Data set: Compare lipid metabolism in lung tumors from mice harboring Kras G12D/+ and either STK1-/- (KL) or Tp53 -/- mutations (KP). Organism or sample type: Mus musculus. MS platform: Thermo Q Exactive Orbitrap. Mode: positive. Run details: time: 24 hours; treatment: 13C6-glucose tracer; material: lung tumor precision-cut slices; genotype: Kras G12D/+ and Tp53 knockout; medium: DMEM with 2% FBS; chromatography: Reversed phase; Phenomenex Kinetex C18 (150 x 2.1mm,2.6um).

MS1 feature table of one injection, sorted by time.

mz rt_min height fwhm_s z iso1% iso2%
850.762 14.88 3.1e6 6 1 46 94
827.743 14.88 1.5e6 12 - - -
890.725 14.88 1.5e6 10 1 58 -
872.746 14.88 1.3e6 13 - - -
918.744 14.88 1.2e6 25 - - -
685.599 14.88 9.2e5 5 1 46 -
683.592 14.88 8.5e5 9 - - -
821.664 14.88 7.9e5 12 - - -
771.709 14.89 1.0e6 10 - - -
875.755 14.89 9.4e5 8 - - -
868.730 14.90 6.5e6 13 - - -
862.711 14.90 4.1e6 7 - - -
927.741 14.90 4.0e6 20 1 58 -
828.739 14.90 3.6e6 6 1 45 42
980.278 14.90 2.3e6 7 1 73 65
942.745 14.90 2.2e6 10 - - -
879.765 14.90 1.2e6 14 - - -
1708.456 14.90 9.8e5 19 - - -
938.817 14.90 9.7e5 13 1 77 -
874.751 14.90 8.2e5 15 - - -
805.688 14.90 8.0e5 7 - - -
832.753 14.90 7.9e5 7 - - -
660.665 14.91 1.5e6 6 - - -
917.699 14.92 6.9e6 21 1 63 -
858.694 14.92 9.4e5 9 - - -
925.796 14.93 3.8e6 20 - - -
692.618 14.93 8.2e5 10 - - -
551.503 14.94 5.8e6 29 1 39 -
998.817 14.94 2.6e6 16 - - -
954.846 14.94 1.2e6 13 - - -
1707.451 14.94 9.6e5 15 - - -
876.661 14.94 9.2e5 4 - - -
624.506 14.94 9.0e5 15 - - -
963.896 14.95 1.1e6 30 - - -
880.746 14.95 8.1e5 8 - - -
804.684 14.96 9.0e5 8 - - -
926.782 14.97 3.2e6 16 1 72 -
930.812 14.97 1.0e6 14 1 80 -
1702.496 14.97 8.5e5 17 - - -
1445.946 14.98 2.9e6 7 1 88 40
879.744 14.98 1.8e6 14 - - -
939.795 14.98 1.5e6 16 - - -
1781.466 14.98 8.9e5 10 - - -
1440.991 14.98 7.4e6 7 1 90 40
905.756 14.98 7.2e6 21 1 76 -
969.764 14.98 5.5e6 46 1 64 27
573.487 14.98 4.5e6 9 1 43 12
830.699 14.98 2.0e6 8 1 39 16
623.503 14.99 1.8e6 24 - - -
1423.964 15.00 6.0e6 7 1 89 54
833.737 15.00 1.8e6 7 - - -
1444.000 15.00 1.0e6 7 1 54 -
831.731 15.01 4.2e6 8 - - -
938.792 15.01 2.6e6 18 - - -
907.764 15.01 1.6e6 16 - - -
955.773 15.01 1.3e6 32 - - -
961.890 15.03 2.3e6 61 - - -
832.734 15.04 2.4e6 7 - - -
929.747 15.04 7.9e5 12 - - -
873.749 15.04 1.0e6 20 - - -
682.670 15.04 1.0e6 8 - - -
814.782 15.04 9.4e5 8 - - -
804.747 15.05 3.5e6 13 - - -
849.752 15.05 2.5e6 8 - - -
908.767 15.05 1.1e6 10 - - -
683.674 15.05 9.7e5 4 - - -
805.751 15.06 5.4e6 11 - - -
958.880 15.06 2.4e6 54 - - -
921.731 15.06 1.9e6 15 1 66 -
848.748 15.06 1.7e6 9 - - -
815.785 15.06 1.2e6 10 - - -
801.677 15.06 9.6e5 12 1 56 -
817.792 15.06 7.9e5 10 1 75 -
865.713 15.07 2.3e6 9 - - -
810.767 15.07 1.1e6 10 - - -
664.660 15.09 1.5e6 5 1 64 -
811.772 15.09 1.4e6 9 1 79 88
799.731 15.10 6.3e6 10 1 72 96
807.758 15.10 3.3e6 10 1 36 59
806.754 15.10 2.9e6 9 - - -
800.673 15.10 1.6e6 15 - - -
850.755 15.10 1.1e6 9 - - -
754.728 15.10 1.1e6 16 1 50 -
816.788 15.10 8.3e5 10 - - -
803.744 15.11 6.0e6 11 - - -
1529.382 15.11 1.9e6 6 1 102 -
1553.372 15.11 1.4e6 7 - - -
661.731 15.11 9.4e5 7 - - -
880.776 15.11 8.5e5 6 1 67 -
676.731 15.11 2.0e6 7 - - -
657.717 15.11 1.0e6 7 - - -
1479.355 15.12 1.7e6 7 1 43 -
1322.264 15.13 8.9e6 5 1 82 52
648.688 15.13 5.8e6 7 1 54 -
658.670 15.13 4.8e6 8 1 51 88
672.718 15.13 2.8e6 7 1 36 78
1551.364 15.13 2.1e6 7 1 133 -
843.686 15.13 2.0e6 13 - - -
1555.394 15.13 1.5e6 8 1 100 59
710.696 15.13 1.4e6 8 1 59 -
